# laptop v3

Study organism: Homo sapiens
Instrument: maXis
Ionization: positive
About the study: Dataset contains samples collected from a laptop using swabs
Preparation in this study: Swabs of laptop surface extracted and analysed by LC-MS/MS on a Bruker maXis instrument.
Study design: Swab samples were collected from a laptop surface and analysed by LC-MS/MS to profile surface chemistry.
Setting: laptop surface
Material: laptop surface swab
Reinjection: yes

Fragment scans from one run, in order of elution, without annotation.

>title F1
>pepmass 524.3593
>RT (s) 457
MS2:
107.0872/2
111.1184/2
124.1259/2
125.0979/3
135.0820/2
149.0984/3
165.0929/2
167.1043/4
175.1070/2
179.1799/3
182.1280/2
201.0860/3
209.1124/5
225.1165/2
245.1441/2
257.1332/2
261.1118/2
264.1339/2
281.7431/2
323.9008/2
333.0760/3
339.3287/2
369.8297/2
385.3265/2
449.3418/3
460.1123/2
482.3272/2
483.3521/4
484.3519/3
484.9816/2
485.3621/3
491.3298/2
494.8428/2
521.3745/8
522.3889/7
524.3600/100
END

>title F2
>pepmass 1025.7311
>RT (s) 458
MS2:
113.0128/2
185.1672/3
247.1532/3
249.1139/2
270.1663/3
319.1730/2
357.1531/3
423.3113/3
437.2812/3
477.3748/3
501.3341/3
505.3479/10
506.3498/4
509.3842/2
533.3613/4
545.3693/3
561.3859/5
562.3671/4
563.4484/3
587.4285/2
589.3982/3
591.4031/4
601.3792/3
601.4230/3
616.2991/3
680.3463/2
719.4382/3
900.3013/3
1021.5931/3
1021.6782/3
1021.7299/3
1022.7053/3
1023.5768/3
1023.6646/3
1023.7422/5
1025.7318/100
END

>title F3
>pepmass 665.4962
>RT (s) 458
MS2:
92.9720/9
119.0850/9
130.0818/11
181.0827/9
183.0092/9
183.0601/9
211.0938/13
224.1480/9
243.1588/9
253.2580/10
265.1382/11
267.1563/10
327.2986/10
348.2581/9
349.1630/10
353.2730/16
407.2236/15
409.2561/12
410.2607/9
429.3443/10
437.3518/13
449.3004/10
457.3031/10
459.0978/11
465.3563/11
478.4049/10
481.3582/12
547.3401/10
617.4745/14
661.3376/10
662.3669/10
662.4454/24
662.9423/15
663.4541/43
663.9327/15
665.4953/100
END

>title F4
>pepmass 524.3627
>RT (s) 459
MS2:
91.0514/2
117.0757/2
125.0959/2
143.0681/2
151.1095/2
171.0941/2
182.1279/1
197.1217/1
207.1012/2
214.1581/1
237.1196/2
268.1667/2
269.1836/2
295.7167/2
309.7308/1
331.2027/2
335.2608/2
374.6600/2
387.2569/3
388.2466/3
392.4240/2
435.3294/2
445.3517/2
465.2023/1
477.3230/2
483.3469/2
485.0432/1
485.3597/3
505.3611/3
521.3741/6
522.3934/5
522.4362/4
524.3610/100
END

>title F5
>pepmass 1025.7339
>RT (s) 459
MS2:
134.1040/2
207.0952/2
226.9510/2
227.1170/2
228.9306/2
330.2047/2
331.8979/2
365.2175/2
395.2748/2
421.3502/2
423.3116/3
456.2650/2
500.3849/2
505.3381/6
516.3720/3
551.4326/2
559.3759/2
561.3924/2
587.3763/2
587.3951/2
589.4266/2
591.3959/2
593.3909/2
596.2888/2
597.2949/3
620.5225/2
689.4899/2
713.4490/2
715.4709/2
751.6862/2
753.3607/2
912.6646/2
992.7972/2
1023.0029/3
1023.7040/3
1025.7301/100
END

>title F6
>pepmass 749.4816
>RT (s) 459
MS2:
91.9892/6
107.0926/7
125.0985/7
171.1123/8
181.1250/8
184.0745/8
235.1366/7
249.1051/8
267.1170/30
291.1220/10
321.1365/7
339.2007/6
393.2240/8
403.2750/8
405.2820/7
425.2325/10
431.2826/7
431.3103/7
437.3272/7
471.0273/7
477.3338/7
493.2361/9
505.3543/15
506.3566/8
561.3784/11
562.3885/11
604.5925/6
679.4378/12
682.5154/7
708.9833/7
745.4919/8
745.5787/13
745.7230/7
746.5026/10
747.5196/46
749.4810/100
END

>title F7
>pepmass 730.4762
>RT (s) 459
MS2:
139.0253/5
163.0704/5
209.1180/11
226.1322/5
281.1929/6
299.1460/6
305.1476/7
306.1731/6
321.2369/6
337.1156/8
354.8910/5
385.3814/7
387.2411/17
391.2549/5
404.2459/7
409.1702/5
410.2529/5
435.2838/5
453.2442/6
477.3455/7
484.3705/8
489.3475/8
557.3832/8
560.4059/6
618.4241/5
665.5129/7
670.4366/5
687.4552/7
696.9713/5
709.4628/6
713.5840/5
727.4556/15
727.4949/10
727.5479/7
728.4980/75
730.4741/100
END

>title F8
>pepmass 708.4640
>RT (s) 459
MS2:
123.1200/3
149.0637/3
158.9612/4
161.1513/3
178.0904/3
181.1216/3
183.1086/3
193.1083/3
199.0948/3
242.1523/3
267.1537/4
307.1396/3
313.2798/3
319.2159/3
329.1740/3
365.1249/5
438.2384/3
450.8531/3
463.3298/5
483.3780/3
496.2613/3
508.3291/4
527.3417/3
645.4431/3
650.3187/3
667.5142/3
695.5074/3
704.4856/8
705.3827/16
705.4707/20
705.4955/20
705.8183/3
706.3900/9
706.4550/15
706.4992/16
708.4648/100
END

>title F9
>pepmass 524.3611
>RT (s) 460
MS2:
119.0828/2
142.9327/2
144.0904/2
147.0123/3
159.0883/2
161.0995/3
165.1005/2
167.0711/2
169.0302/2
181.0963/2
189.0871/2
213.1846/2
215.0584/2
227.0483/2
229.0903/2
257.1464/3
283.2509/2
306.2241/3
335.2611/2
341.1955/2
353.2002/3
369.3219/3
387.2493/10
388.2470/3
412.8753/2
461.1758/3
471.3472/3
476.3255/2
485.3552/5
507.8724/2
509.3917/2
509.4309/2
521.3739/9
522.3889/11
522.5966/2
524.3633/100
END

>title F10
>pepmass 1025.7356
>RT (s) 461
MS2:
123.9201/4
190.0919/3
207.1028/3
209.0762/5
218.8806/3
307.1556/3
321.1838/3
387.2426/3
395.1746/3
413.2188/4
445.2263/3
445.3270/4
485.3634/3
487.3307/3
517.3467/3
522.3530/4
531.3607/4
535.3817/4
548.3649/3
562.4069/4
563.3522/3
567.8779/4
573.3682/4
586.4215/4
589.3895/3
605.4147/3
632.3977/4
688.4624/4
701.4178/4
717.4928/3
743.4720/3
973.6879/3
1021.7099/3
1022.6653/6
1023.7100/5
1025.7344/100
END

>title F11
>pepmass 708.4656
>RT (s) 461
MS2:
146.1096/9
149.0639/7
155.0711/7
191.2203/10
210.0808/7
215.1226/8
251.1427/8
261.2344/8
264.1251/7
267.7081/8
285.1280/13
292.9130/7
321.1303/9
349.1643/8
357.1649/8
365.1425/15
377.2342/9
413.2350/14
416.0409/7
478.3057/10
479.3326/7
490.0137/7
491.3767/8
503.1915/9
549.3785/8
640.2425/8
642.9068/7
704.4991/11
704.9740/8
705.3853/59
705.4781/63
705.8371/8
705.9690/13
706.3881/48
706.4872/34
708.4672/100
END

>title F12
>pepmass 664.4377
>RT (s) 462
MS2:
99.0443/2
121.0985/3
141.0537/2
147.1145/2
165.0882/2
165.9805/2
183.1140/2
193.1147/2
222.0958/3
237.1472/3
241.1199/3
267.1608/3
275.1747/2
277.1320/3
291.1709/3
298.9191/3
350.2836/2
385.2253/3
388.8673/2
389.2987/2
438.3008/2
448.7572/2
466.8077/2
533.3633/2
547.3505/5
577.1501/2
595.4260/2
603.4245/2
620.4185/2
645.4415/2
647.4569/3
661.3519/6
661.4630/20
662.3512/3
662.4670/10
664.4358/100
END

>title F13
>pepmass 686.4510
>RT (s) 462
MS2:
97.0694/4
109.0593/4
123.1288/4
188.1584/4
189.1635/7
208.1398/4
209.0871/4
210.0432/4
221.1604/4
241.2064/4
263.1273/4
292.1169/4
325.2086/4
331.1485/6
335.1953/4
335.2498/4
361.2307/8
385.2166/6
386.2281/4
392.1995/4
397.1531/4
415.2436/6
429.3098/6
441.3701/5
449.3306/4
523.3812/4
531.4777/4
605.9035/4
621.4346/6
625.4359/4
657.5493/5
666.5001/5
683.4646/18
683.5411/4
684.4671/11
686.4491/100
END

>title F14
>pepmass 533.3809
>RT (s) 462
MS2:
105.0680/8
121.0635/9
126.1345/8
154.0969/9
161.0958/9
167.0965/8
176.1058/7
182.0930/10
198.0860/9
207.1341/9
233.1149/13
233.1498/7
251.1204/16
265.1341/10
277.1413/12
279.1527/15
342.8397/13
344.8935/7
349.2535/8
351.3040/9
363.2890/8
372.9224/8
391.1252/9
393.3423/9
399.2918/9
463.3343/8
464.2507/7
466.3352/8
474.3604/9
475.3788/10
478.1618/10
515.3559/11
530.8682/8
531.3643/100
533.3790/77
END

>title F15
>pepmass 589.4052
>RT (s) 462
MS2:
123.0847/14
137.1002/15
143.0919/14
157.1205/14
167.0967/19
184.8915/13
185.1268/13
192.1176/13
193.0751/13
223.1371/15
231.0989/14
247.0908/14
256.1523/15
261.1519/28
263.1743/18
291.1697/13
294.1289/13
306.1334/20
307.1920/14
313.2718/13
318.1758/13
321.2690/15
333.1657/52
335.1845/13
335.2368/17
338.1725/13
349.2698/15
354.3219/14
387.2143/13
449.3277/31
479.2799/22
520.3967/13
585.3862/14
586.4239/16
587.3940/31
589.4041/100
END

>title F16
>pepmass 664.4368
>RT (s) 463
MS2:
95.0887/3
140.0447/4
143.0658/3
144.0783/3
153.0914/3
154.0894/3
172.9195/4
177.1165/3
209.0753/6
211.0919/10
256.1332/3
287.1627/3
289.1575/3
307.1570/3
313.2753/4
333.1686/4
333.2068/3
334.1751/3
351.2129/5
375.2066/4
383.2919/3
393.2278/4
425.2078/3
465.3394/3
488.4606/3
535.9426/3
537.3613/3
547.3588/3
591.4103/5
653.4561/3
660.4855/7
661.4539/27
662.4611/18
662.5536/4
662.5683/3
664.4384/100
END

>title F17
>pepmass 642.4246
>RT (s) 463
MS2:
123.0809/2
123.1156/2
138.8402/2
147.1182/2
152.0819/2
153.0988/2
157.1030/2
170.1123/2
179.1028/2
209.1191/2
215.1719/2
225.1316/2
257.1493/2
258.2154/2
261.1102/4
304.2367/2
305.1630/3
317.1697/25
318.1782/3
320.6669/2
329.2084/2
346.2056/2
347.2140/4
447.2756/2
477.3229/2
529.3389/2
580.5898/2
587.3650/2
625.4413/2
626.1072/2
627.3923/2
638.4302/3
639.4379/7
640.1060/2
640.4738/3
642.4234/100
END

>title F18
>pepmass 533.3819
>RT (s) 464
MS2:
105.0659/9
109.0966/9
120.0941/20
128.0600/9
135.0820/11
163.1110/12
197.0798/11
201.0918/11
207.0911/10
233.1091/11
234.0432/10
235.1301/9
241.1631/10
250.1948/9
251.1225/9
267.1189/10
275.1274/10
277.1451/15
277.8055/9
279.0497/8
279.1628/9
357.2097/11
376.0121/10
393.3185/8
395.9295/11
405.2852/9
410.7363/9
419.2996/10
463.3356/15
467.3387/9
473.3792/13
477.3576/8
480.2206/10
529.3984/9
531.3661/52
533.3804/100
END

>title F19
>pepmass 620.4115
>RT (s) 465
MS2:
123.0781/2
145.1017/2
161.1127/2
166.0548/2
168.0620/2
211.0993/2
225.1208/2
261.1478/3
267.1872/2
279.1959/2
295.1979/2
305.1711/2
333.1756/2
335.2028/2
336.1753/2
347.2164/2
351.2370/2
361.2061/2
363.2254/3
377.2955/2
377.6681/2
380.2864/2
413.2993/2
420.7586/2
423.2871/3
438.3300/2
503.3829/2
533.3649/2
549.3771/2
552.3622/2
599.3773/2
611.4962/2
617.4344/12
618.4306/9
620.4127/100
END

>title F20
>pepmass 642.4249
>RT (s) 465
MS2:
111.0828/3
126.9039/3
134.9804/3
174.0825/3
187.1506/4
205.1585/4
210.1243/4
212.0971/3
217.1922/4
219.1437/4
231.8855/3
234.1376/5
249.1769/3
279.1494/4
301.2010/4
305.1635/9
313.2808/5
317.1723/56
318.1713/4
318.2184/3
319.1885/6
347.2186/6
351.2947/5
368.3288/5
387.2417/4
435.3236/3
483.3676/4
487.3627/4
573.3635/6
587.4119/3
626.4852/5
637.0862/3
638.4437/5
639.4370/16
640.4565/11
642.4249/100
END

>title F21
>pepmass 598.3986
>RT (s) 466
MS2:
106.0731/3
137.9723/1
147.1049/1
161.0958/2
184.1055/1
202.1427/1
245.1505/1
261.1447/3
263.2724/2
273.1521/1
274.1454/3
292.2256/2
301.1216/1
301.1749/2
305.2260/1
317.1739/3
317.2046/2
319.2193/2
337.2552/2
359.1891/1
359.2268/1
363.2814/2
416.3812/1
419.3484/1
425.3677/1
472.3617/2
492.4149/2
508.3256/1
545.3419/1
595.4114/5
595.7024/2
596.4026/2
598.3975/100
END

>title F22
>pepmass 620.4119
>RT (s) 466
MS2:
123.0822/3
133.0973/2
155.1031/3
162.1322/2
207.1598/2
223.1060/2
247.1752/2
293.1736/2
333.1649/3
347.2198/3
347.2523/2
361.1913/3
364.2363/2
397.3818/3
417.3096/2
423.6954/3
447.2335/2
449.3419/3
460.9575/2
463.3372/3
488.4913/2
546.2431/2
549.3627/3
550.3881/3
558.3882/3
559.4506/3
583.8524/2
601.4194/3
602.4137/3
616.4279/3
617.2427/3
617.4338/20
617.5035/4
618.4497/8
618.9109/4
620.4109/100
END

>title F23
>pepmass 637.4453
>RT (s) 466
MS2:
95.0831/6
96.0962/5
125.0892/6
125.9313/6
131.1090/6
135.0774/6
211.1281/6
211.1627/6
217.1599/9
226.0604/5
233.0769/6
252.1265/5
275.2264/6
283.2773/5
305.1791/6
307.2281/6
349.1866/7
351.1738/9
355.2469/9
435.3583/6
449.3537/6
476.2939/6
477.3168/11
480.3132/6
493.3303/7
573.4205/6
580.8389/6
597.4288/8
598.4204/9
599.4014/10
617.4191/6
619.4590/7
633.4354/7
634.4363/19
635.4470/37
637.4404/100
END

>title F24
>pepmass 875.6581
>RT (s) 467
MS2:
151.0733/15
175.0755/17
193.1276/17
240.1451/15
244.9263/15
255.1571/14
265.9668/15
276.2797/14
364.1390/16
367.1656/15
393.2239/24
434.2264/15
447.3194/29
448.3196/18
449.3248/100
450.3286/68
451.3427/27
453.3243/22
503.2980/22
519.3901/16
533.2691/14
545.3011/18
577.3841/14
580.3885/16
583.3143/25
598.4136/15
675.4904/16
731.4767/15
734.5090/17
807.5672/17
818.5804/16
871.6428/24
872.5367/15
873.5637/24
873.6027/34
874.1357/16
END

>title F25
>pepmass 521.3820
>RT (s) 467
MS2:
81.0669/6
95.0639/4
107.0893/4
119.0894/5
123.1134/5
125.0559/5
132.0738/5
135.1167/5
145.0657/5
156.9161/4
183.9275/4
191.1017/5
209.1125/17
220.1324/4
226.2129/4
238.8281/5
249.9181/6
258.2505/4
263.1247/6
265.1383/5
297.2677/5
309.3284/4
317.1196/5
327.2412/4
339.1458/5
364.1960/4
402.3531/5
453.2331/5
475.3006/4
501.3504/5
502.1299/6
505.3476/5
518.3392/4
518.3911/6
519.3638/37
521.3779/100
END

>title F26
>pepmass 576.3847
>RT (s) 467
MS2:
125.0937/3
127.0719/1
209.0788/2
215.0961/1
221.0804/1
231.8945/2
233.0747/3
233.1150/1
246.1415/2
261.1375/1
263.1563/2
281.2295/1
298.1906/1
307.0958/2
307.1222/1
317.1723/2
319.1769/2
321.1635/3
333.1624/2
395.3006/1
396.0007/1
428.2679/1
431.2771/2
487.3434/1
506.3415/2
508.3828/1
511.2516/2
557.2422/1
573.4078/6
574.4008/7
574.4135/6
576.3844/100
END

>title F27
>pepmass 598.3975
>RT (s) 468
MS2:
85.8678/4
109.0239/4
113.0552/3
119.0873/4
135.1153/3
153.1037/4
155.0857/4
160.1180/4
174.0929/3
175.1150/3
175.1571/4
191.1101/4
195.1056/4
197.0993/3
209.1219/4
215.1836/3
232.2852/4
247.1658/3
248.0982/4
291.9775/3
298.1391/4
313.1415/4
375.3530/4
377.2778/4
390.1818/3
394.9963/4
465.3437/4
513.3850/4
531.3354/5
561.8564/4
577.3793/3
595.4359/12
595.9208/4
596.3878/5
596.4254/7
598.3980/100
END

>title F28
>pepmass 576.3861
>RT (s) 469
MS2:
61.9620/2
92.1076/2
107.0873/4
162.1400/2
211.0919/2
221.1191/2
233.1197/3
264.1378/3
279.1961/2
283.2676/2
286.0622/2
291.3632/3
310.9045/2
314.2548/2
317.1697/6
319.1555/4
319.1869/3
320.2277/2
321.1736/7
321.2372/2
333.2000/4
347.2065/2
380.9834/2
435.3173/2
441.3036/3
458.5406/2
489.3932/3
505.3169/2
507.3608/2
513.3903/3
543.4032/3
544.7483/2
561.4283/4
573.3914/9
574.4144/9
576.3855/100
END

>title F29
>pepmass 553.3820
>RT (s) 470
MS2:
111.0779/1
129.0521/1
135.1145/1
173.0739/1
260.8455/1
271.1185/1
365.1429/1
429.3264/1
478.2488/1
483.3533/1
531.5144/1
550.3831/2
550.4236/1
550.6975/1
551.0241/1
551.3254/2
551.3896/5
553.3823/100
END

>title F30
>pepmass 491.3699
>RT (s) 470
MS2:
97.0596/8
105.0741/7
113.0552/8
115.0492/8
119.0830/6
138.8683/9
149.0565/10
159.1082/7
173.0948/6
177.0703/7
177.1232/7
179.1135/7
191.1020/7
198.9882/6
212.1406/7
223.1342/9
233.1141/12
235.1302/100
236.1354/10
237.1381/13
249.1437/7
321.2406/8
347.1424/7
347.2646/8
382.7122/7
411.8212/7
435.3141/7
449.2081/7
449.6971/7
473.3694/7
475.3875/8
484.9908/7
488.8212/8
489.2785/7
489.3503/36
491.3667/57
END
